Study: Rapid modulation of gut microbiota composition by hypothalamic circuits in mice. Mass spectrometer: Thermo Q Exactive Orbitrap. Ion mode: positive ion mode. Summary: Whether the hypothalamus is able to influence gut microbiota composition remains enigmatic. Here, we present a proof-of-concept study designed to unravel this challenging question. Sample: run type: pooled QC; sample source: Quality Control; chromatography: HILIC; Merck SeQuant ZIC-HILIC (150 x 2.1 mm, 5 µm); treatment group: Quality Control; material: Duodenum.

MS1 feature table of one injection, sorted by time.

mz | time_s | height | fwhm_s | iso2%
162.128 | 269 | 4.9e4 | 46 | -
83.073 | 269 | 4.7e4 | 19 | -
175.131 | 269 | 4.1e4 | 46 | -
345.231 | 269 | 4.0e4 | 36 | -
197.092 | 269 | 2.9e4 | 36 | -
81.988 | 269 | 2.2e4 | 49 | -
137.041 | 272 | 1.1e6 | 16 | -
137.004 | 272 | 3.7e5 | 23 | -
137.054 | 272 | 2.7e5 | 19 | -
79.990 | 272 | 2.1e5 | 52 | -
885.570 | 272 | 1.6e5 | 16 | -
444.383 | 272 | 1.5e5 | 26 | -
137.032 | 272 | 1.4e5 | 13 | -
254.211 | 272 | 7.7e4 | 16 | -
634.326 | 272 | 7.6e4 | 16 | -
883.553 | 272 | 5.5e4 | 13 | -
83.070 | 272 | 4.8e4 | 19 | -
159.028 | 275 | 1.2e6 | 19 | -
178.072 | 275 | 6.5e5 | 16 | -
83.058 | 275 | 5.4e5 | 46 | -
274.081 | 275 | 4.8e5 | 13 | -
175.002 | 275 | 4.3e5 | 19 | -
154.072 | 275 | 3.9e5 | 16 | -
60.081 | 275 | 3.0e5 | 91 | -
83.081 | 275 | 2.4e5 | 29 | -
110.035 | 275 | 2.0e5 | 16 | -
295.066 | 275 | 1.6e5 | 13 | -
119.035 | 275 | 1.6e5 | 13 | -
636.342 | 275 | 1.3e5 | 19 | -
414.336 | 275 | 1.1e5 | 13 | -
182.104 | 275 | 1.0e5 | 19 | -
445.386 | 275 | 7.8e4 | 23 | -
198.098 | 275 | 6.8e4 | 19 | -
306.279 | 275 | 6.7e4 | 140 | -
160.062 | 275 | 6.5e4 | 13 | -
272.160 | 275 | 5.9e4 | 23 | -
184.133 | 275 | 5.6e4 | 49 | -
130.123 | 275 | 5.6e4 | 36 | -
76.076 | 275 | 5.4e4 | 65 | -
135.066 | 275 | 5.3e4 | 13 | -
671.218 | 275 | 5.1e4 | 16 | -
97.076 | 275 | 5.1e4 | 331 | -
90.093 | 275 | 4.7e4 | 16 | -
552.207 | 275 | 4.2e4 | 19 | -
97.063 | 275 | 3.2e4 | 130 | -
477.310 | 275 | 2.4e4 | 88 | -
117.066 | 275 | 2.3e4 | 32 | -
652.337 | 278 | 7.8e5 | 19 | 8
178.134 | 278 | 6.2e5 | 13 | -
108.068 | 278 | 5.9e5 | 33 | -
174.149 | 278 | 3.9e5 | 13 | -
64.016 | 278 | 3.5e5 | 49 | -
105.042 | 278 | 3.5e5 | 49 | -
250.104 | 278 | 3.4e5 | 19 | -
650.321 | 278 | 3.0e5 | 19 | -
142.123 | 278 | 1.1e5 | 33 | -
174.102 | 278 | 9.2e4 | 23 | -
788.375 | 278 | 8.6e4 | 16 | -
442.367 | 278 | 7.8e4 | 19 | -
268.140 | 278 | 6.9e4 | 19 | -
224.114 | 278 | 5.4e4 | 16 | -
137.101 | 278 | 4.8e4 | 19 | -
238.143 | 278 | 4.5e4 | 36 | -
114.128 | 278 | 3.7e4 | 101 | -
117.102 | 278 | 3.1e4 | 193 | -
208.119 | 278 | 2.4e4 | 88 | -
74.096 | 281 | 1.1e6 | 65 | -
344.315 | 281 | 6.4e5 | 13 | -
72.081 | 281 | 5.7e5 | 111 | -
272.100 | 281 | 4.4e5 | 13 | -
236.201 | 281 | 1.1e5 | 16 | -
387.223 | 281 | 8.0e4 | 19 | -
331.095 | 281 | 7.0e4 | 26 | -
768.557 | 281 | 6.4e4 | 52 | -
158.100 | 281 | 4.3e4 | 13 | -
89.071 | 281 | 4.0e4 | 33 | -
192.138 | 281 | 3.8e4 | 101 | -
89.043 | 281 | 3.5e4 | 202 | -
136.076 | 281 | 3.2e4 | 65 | -
292.096 | 281 | 2.5e4 | 20 | -
105.074 | 281 | 2.5e4 | 124 | -
92.002 | 281 | 2.4e4 | 26 | -
196.170 | 285 | 6.0e5 | 19 | -
316.211 | 285 | 1.5e5 | 19 | -
182.985 | 285 | 1.2e5 | 75 | -
430.367 | 285 | 8.5e4 | 19 | -
99.055 | 285 | 2.9e4 | 52 | -
203.139 | 285 | 2.4e4 | 69 | -
150.128 | 288 | 3.7e5 | 16 | -
267.097 | 288 | 6.3e4 | 13 | -
663.334 | 288 | 4.6e4 | 36 | -
114.062 | 288 | 2.8e4 | 20 | -
143.118 | 288 | 2.2e4 | 33 | -
90.055 | 291 | 1.0e6 | 81 | -
130.050 | 291 | 9.5e5 | 16 | -
182.154 | 291 | 4.9e5 | 20 | -
88.076 | 291 | 4.4e5 | 153 | -
172.060 | 291 | 2.7e5 | 16 | -
211.069 | 291 | 2.4e5 | 16 | -
446.399 | 291 | 2.3e5 | 13 | -
115.123 | 291 | 1.3e5 | 13 | -
136.112 | 291 | 1.3e5 | 36 | -
171.076 | 291 | 1.2e5 | 20 | -
84.044 | 291 | 1.2e5 | 249 | -
183.092 | 291 | 1.2e5 | 16 | -
258.206 | 291 | 1.1e5 | 16 | -
386.362 | 291 | 1.0e5 | 13 | -
272.185 | 291 | 8.2e4 | 13 | -
340.125 | 291 | 8.1e4 | 13 | -
147.076 | 291 | 6.8e4 | 33 | -
173.107 | 291 | 5.7e4 | 16 | -
334.161 | 291 | 5.4e4 | 16 | -
152.082 | 291 | 4.8e4 | 43 | -
122.027 | 291 | 4.5e4 | 39 | -
131.016 | 291 | 4.0e4 | 20 | -
153.053 | 291 | 3.8e4 | 26 | -
184.060 | 291 | 2.8e4 | 16 | -
719.541 | 291 | 2.6e4 | 23 | -
212.164 | 291 | 2.5e4 | 16 | -
202.130 | 291 | 2.3e4 | 20 | -
115.075 | 291 | 2.3e4 | 49 | -
206.084 | 294 | 9.7e5 | 26 | 5
220.100 | 294 | 7.5e5 | 20 | -
104.071 | 294 | 5.3e5 | 36 | -
210.092 | 294 | 4.7e5 | 26 | -
224.107 | 294 | 4.0e5 | 16 | -
247.129 | 294 | 2.6e5 | 16 | -
229.118 | 294 | 2.1e5 | 16 | -
514.283 | 294 | 2.0e5 | 26 | -
141.113 | 294 | 1.9e5 | 16 | -
166.065 | 294 | 1.8e5 | 23 | -
168.138 | 294 | 1.1e5 | 20 | -
130.061 | 294 | 1.0e5 | 26 | -
361.171 | 294 | 7.4e4 | 16 | -
168.065 | 294 | 7.3e4 | 55 | -
740.522 | 294 | 5.4e4 | 16 | -
538.281 | 294 | 5.2e4 | 29 | -
300.289 | 294 | 4.7e4 | 55 | -
356.315 | 294 | 4.4e4 | 23 | -
291.101 | 294 | 4.3e4 | 20 | -
151.123 | 294 | 4.3e4 | 23 | -
151.046 | 294 | 3.6e4 | 33 | -
114.070 | 294 | 3.5e4 | 20 | -
667.340 | 294 | 3.2e4 | 20 | -
165.112 | 294 | 3.2e4 | 75 | -
94.062 | 294 | 3.1e4 | 72 | -
428.352 | 294 | 3.1e4 | 13 | -
188.074 | 294 | 3.0e4 | 20 | -
742.536 | 294 | 2.9e4 | 16 | -
110.054 | 294 | 2.9e4 | 105 | -
371.228 | 294 | 2.8e4 | 23 | -
182.092 | 294 | 2.4e4 | 36 | -
232.118 | 294 | 2.3e4 | 20 | -
145.979 | 294 | 2.3e4 | 33 | -
160.133 | 298 | 7.9e5 | 16 | -
218.211 | 298 | 8.3e4 | 13 | -
293.149 | 298 | 5.0e4 | 13 | -
163.062 | 298 | 3.5e4 | 29 | -
716.522 | 298 | 3.3e4 | 29 | -
162.112 | 298 | 3.0e4 | 26 | -
409.244 | 298 | 3.0e4 | 13 | -
132.011 | 298 | 2.8e4 | 20 | -
161.107 | 298 | 2.6e4 | 26 | -
214.144 | 298 | 2.5e4 | 98 | -
326.305 | 298 | 2.5e4 | 23 | -
105.070 | 298 | 2.1e4 | 13 | -
358.331 | 301 | 7.8e5 | 20 | -
310.165 | 301 | 3.3e5 | 13 | -
259.201 | 301 | 6.1e4 | 23 | -
69.045 | 301 | 3.3e4 | 117 | -
199.108 | 301 | 2.0e4 | 52 | -
180.102 | 304 | 2.5e5 | 16 | -
245.077 | 304 | 2.4e5 | 16 | -
777.395 | 304 | 2.0e5 | 16 | -
113.034 | 304 | 1.7e5 | 16 | -
484.436 | 304 | 1.0e5 | 13 | -
293.113 | 304 | 9.1e4 | 16 | -
140.107 | 304 | 8.0e4 | 29 | -
794.421 | 304 | 7.3e4 | 13 | -
432.383 | 304 | 7.0e4 | 13 | -
158.154 | 304 | 6.9e4 | 20 | -
208.064 | 304 | 6.1e4 | 23 | -
541.196 | 304 | 5.8e4 | 16 | -
333.217 | 304 | 5.6e4 | 16 | -
145.108 | 304 | 4.9e4 | 222 | -
154.097 | 304 | 2.8e4 | 114 | -
250.038 | 304 | 2.4e4 | 16 | -
225.123 | 304 | 2.4e4 | 16 | -
156.138 | 308 | 3.6e5 | 23 | -
174.185 | 308 | 1.2e5 | 13 | -
170.067 | 308 | 3.9e4 | 13 | -
364.116 | 308 | 2.9e4 | 13 | -
214.180 | 311 | 7.4e5 | 16 | -
685.358 | 311 | 4.0e5 | 16 | -
194.067 | 311 | 2.3e5 | 16 | -
668.331 | 311 | 1.7e5 | 16 | -
139.061 | 311 | 1.1e5 | 13 | -
472.342 | 311 | 1.1e5 | 16 | -
205.097 | 311 | 1.0e5 | 13 | -
154.038 | 311 | 9.5e4 | 16 | -
476.373 | 311 | 8.8e4 | 13 | -
257.113 | 311 | 7.5e4 | 13 | -
194.154 | 311 | 6.2e4 | 16 | -
110.035 | 311 | 6.0e4 | 13 | -
208.170 | 311 | 4.1e4 | 20 | -
126.128 | 311 | 3.2e4 | 81 | -
138.091 | 314 | 5.5e5 | 20 | -
166.123 | 314 | 4.6e5 | 16 | -
456.405 | 314 | 4.0e5 | 16 | -
342.263 | 314 | 3.8e5 | 13 | -
180.138 | 314 | 3.2e5 | 16 | -
446.326 | 314 | 2.7e5 | 13 | -
442.389 | 314 | 2.2e5 | 16 | -
316.211 | 314 | 1.5e5 | 13 | -
176.118 | 314 | 1.0e5 | 16 | -
243.170 | 314 | 9.5e4 | 16 | -
440.373 | 314 | 8.7e4 | 16 | -
175.071 | 314 | 5.3e4 | 16 | -
236.164 | 314 | 5.2e4 | 10 | -
434.204 | 314 | 3.5e4 | 20 | -
210.112 | 314 | 2.8e4 | 33 | -
196.126 | 314 | 2.6e4 | 52 | -
189.102 | 314 | 2.6e4 | 26 | -
223.144 | 314 | 2.6e4 | 29 | -
240.144 | 314 | 2.5e4 | 75 | -
185.092 | 314 | 2.3e4 | 23 | -
450.358 | 317 | 2.8e5 | 20 | -
286.310 | 317 | 2.7e5 | 13 | -
190.107 | 317 | 2.1e5 | 13 | -
185.107 | 317 | 1.7e5 | 13 | -
414.321 | 317 | 1.7e5 | 13 | -
144.138 | 317 | 1.1e5 | 20 | -
264.126 | 317 | 8.1e4 | 23 | -
85.026 | 317 | 7.2e4 | 20 | -
278.142 | 317 | 6.4e4 | 20 | -
164.107 | 317 | 3.9e4 | 46 | -
85.026 | 317 | 3.7e4 | 20 | -
186.149 | 317 | 3.4e4 | 88 | -
301.204 | 317 | 2.1e4 | 26 | -
137.046 | 321 | 6.2e5 | 36 | -
210.124 | 321 | 1.1e5 | 13 | -
277.154 | 321 | 9.9e4 | 13 | -
196.170 | 324 | 5.0e5 | 16 | -
414.357 | 324 | 4.1e5 | 16 | -
412.341 | 324 | 1.1e5 | 20 | -
106.084 | 324 | 4.5e4 | 13 | -
124.112 | 327 | 1.2e6 | 16 | -
422.326 | 327 | 1.1e6 | 20 | -
200.164 | 327 | 9.2e5 | 16 | -
83.040 | 327 | 2.9e5 | 46 | -
60.081 | 327 | 2.4e5 | 29 | -
85.028 | 327 | 1.5e5 | 16 | -
420.310 | 327 | 8.2e4 | 19 | -
100.084 | 327 | 5.9e4 | 13 | -
149.107 | 327 | 3.3e4 | 16 | -
283.175 | 327 | 2.8e4 | 52 | -
157.170 | 327 | 2.5e4 | 39 | -
131.081 | 327 | 2.3e4 | 33 | -
105.045 | 327 | 2.2e4 | 75 | -
180.102 | 330 | 4.0e5 | 13 | -
240.196 | 330 | 3.9e5 | 13 | -
170.117 | 330 | 3.1e5 | 16 | -
533.358 | 330 | 1.4e5 | 33 | -
146.154 | 330 | 1.3e5 | 13 | -
222.185 | 330 | 1.2e5 | 16 | -
410.290 | 330 | 1.1e5 | 16 | -
400.369 | 330 | 1.1e5 | 16 | -
156.059 | 330 | 6.3e4 | 20 | -
224.128 | 330 | 5.0e4 | 13 | -
128.143 | 330 | 5.0e4 | 33 | -
400.377 | 330 | 4.8e4 | 16 | -
410.327 | 330 | 4.1e4 | 13 | -
550.351 | 330 | 3.1e4 | 19 | -
163.123 | 330 | 2.4e4 | 20 | -
202.180 | 330 | 2.3e4 | 39 | -
222.135 | 330 | 2.2e4 | 46 | -
480.277 | 334 | 9.4e5 | 29 | 4
498.288 | 334 | 7.0e5 | 33 | -
394.295 | 334 | 5.8e5 | 23 | -
102.128 | 334 | 2.7e5 | 16 | -
536.325 | 334 | 2.4e5 | 29 | -
159.124 | 334 | 1.4e5 | 13 | -
462.266 | 334 | 1.1e5 | 33 | -
92.002 | 334 | 8.1e4 | 16 | -
226.180 | 334 | 7.3e4 | 13 | -
133.330 | 334 | 7.3e4 | 29 | -
384.311 | 334 | 6.8e4 | 20 | -
137.107 | 334 | 3.1e4 | 33 | -
200.128 | 334 | 2.9e4 | 39 | -
216.196 | 334 | 2.9e4 | 65 | -
212.164 | 334 | 2.7e4 | 26 | -
171.138 | 334 | 2.3e4 | 46 | -
386.326 | 337 | 6.5e5 | 20 | -
154.123 | 337 | 3.0e5 | 13 | -
245.186 | 337 | 2.3e5 | 16 | -
204.113 | 337 | 5.2e4 | 13 | -
126.021 | 337 | 3.5e4 | 20 | -
61.041 | 337 | 2.2e4 | 32 | -
133.580 | 337 | 2.1e4 | 13 | -
183.157 | 340 | 9.0e5 | 13 | -
83.080 | 340 | 2.4e5 | 32 | -
162.102 | 340 | 1.9e5 | 13 | -
392.279 | 340 | 1.1e5 | 23 | -
83.071 | 340 | 4.0e4 | 42 | -
156.102 | 340 | 3.3e4 | 72 | -
152.058 | 340 | 3.3e4 | 115 | -
357.213 | 340 | 2.5e4 | 26 | -
595.347 | 340 | 2.5e4 | 13 | -
123.092 | 340 | 2.3e4 | 98 | -
130.065 | 340 | 2.3e4 | 36 | -
498.324 | 343 | 4.1e5 | 16 | -
470.347 | 343 | 1.7e5 | 16 | -
87.044 | 343 | 3.4e4 | 20 | -
130.533 | 343 | 2.2e4 | 26 | -
130.159 | 347 | 1.1e6 | 32 | -
83.058 | 347 | 5.4e5 | 36 | -
150.091 | 347 | 3.8e5 | 23 | -
492.186 | 347 | 3.3e5 | 13 | -
519.310 | 347 | 2.3e5 | 13 | -
358.295 | 347 | 1.9e5 | 13 | -
410.104 | 347 | 1.9e5 | 16 | -
190.050 | 347 | 1.5e5 | 16 | -
142.123 | 347 | 1.2e5 | 16 | -
593.333 | 347 | 1.1e5 | 16 | -
444.332 | 347 | 9.8e4 | 16 | -
139.112 | 347 | 7.3e4 | 16 | -
97.063 | 347 | 2.5e4 | 56 | -
283.103 | 347 | 2.3e4 | 46 | -
208.080 | 347 | 2.3e4 | 13 | -
167.056 | 347 | 2.1e4 | 26 | -
168.066 | 347 | 2.0e4 | 29 | -
60.045 | 350 | 4.6e5 | 20 | -
496.272 | 350 | 3.7e5 | 16 | -
534.309 | 350 | 2.2e5 | 13 | -
356.279 | 350 | 1.8e5 | 16 | -
366.263 | 350 | 1.1e5 | 19 | -
206.048 | 350 | 8.4e4 | 29 | -
132.826 | 350 | 7.7e4 | 13 | -
442.317 | 350 | 6.9e4 | 10 | -
251.069 | 350 | 4.7e4 | 16 | -
133.076 | 350 | 2.9e4 | 29 | -
147.115 | 350 | 2.2e4 | 20 | -
548.336 | 353 | 5.5e5 | 16 | -
342.264 | 353 | 5.1e5 | 16 | -
531.342 | 353 | 1.9e5 | 16 | -
264.159 | 353 | 1.1e5 | 13 | -
277.158 | 353 | 7.8e4 | 13 | -
536.265 | 353 | 6.0e4 | 19 | -
478.262 | 353 | 3.7e4 | 13 | -
661.318 | 353 | 3.2e4 | 16 | -
210.055 | 353 | 3.1e4 | 23 | -
282.119 | 353 | 2.8e4 | 79 | -
180.088 | 353 | 2.3e4 | 46 | -
258.206 | 356 | 2.4e5 | 13 | -
438.321 | 356 | 9.8e4 | 23 | -
382.258 | 356 | 9.4e4 | 16 | -
771.380 | 356 | 5.5e4 | 19 | -
227.175 | 356 | 2.5e4 | 101 | -
529.294 | 360 | 3.5e5 | 16 | -
228.159 | 360 | 1.4e5 | 36 | -
128.143 | 360 | 2.4e4 | 49 | -
90.055 | 363 | 8.6e5 | 75 | -
104.071 | 363 | 5.5e5 | 29 | -
190.097 | 363 | 3.2e5 | 16 | -
182.985 | 363 | 2.7e5 | 29 | -
408.311 | 363 | 2.4e5 | 26 | -
60.081 | 363 | 2.2e5 | 33 | -
141.113 | 363 | 1.9e5 | 20 | -
414.285 | 363 | 1.5e5 | 16 | -
340.248 | 363 | 1.3e5 | 13 | -
654.382 | 363 | 1.1e5 | 16 | -
145.097 | 363 | 9.5e4 | 13 | -
373.274 | 363 | 8.5e4 | 10 | -
328.248 | 363 | 7.6e4 | 13 | -
130.061 | 363 | 7.5e4 | 20 | -
330.264 | 363 | 6.8e4 | 13 | -
160.097 | 363 | 6.7e4 | 23 | -
373.208 | 363 | 4.7e4 | 16 | -
182.081 | 363 | 4.4e4 | 42 | -
718.537 | 363 | 4.1e4 | 26 | -
690.506 | 363 | 3.6e4 | 46 | -
329.182 | 363 | 3.3e4 | 16 | -
564.358 | 363 | 3.2e4 | 134 | -
192.069 | 363 | 3.1e4 | 33 | -
426.321 | 363 | 3.0e4 | 33 | -
117.102 | 363 | 3.0e4 | 59 | -
132.077 | 363 | 2.9e4 | 56 | -
144.081 | 363 | 2.8e4 | 20 | -
115.075 | 363 | 2.8e4 | 26 | -
182.092 | 363 | 2.6e4 | 42 | -
517.330 | 363 | 2.5e4 | 36 | -
199.108 | 363 | 2.3e4 | 23 | -
316.248 | 366 | 8.3e5 | 13 | -
412.305 | 366 | 1.7e5 | 16 | -
81.042 | 366 | 1.2e5 | 33 | -
547.305 | 366 | 5.6e4 | 13 | -
69.045 | 366 | 4.0e4 | 49 | -
130.123 | 366 | 3.9e4 | 20 | -
414.321 | 366 | 3.9e4 | 16 | -
96.044 | 366 | 3.4e4 | 16 | -
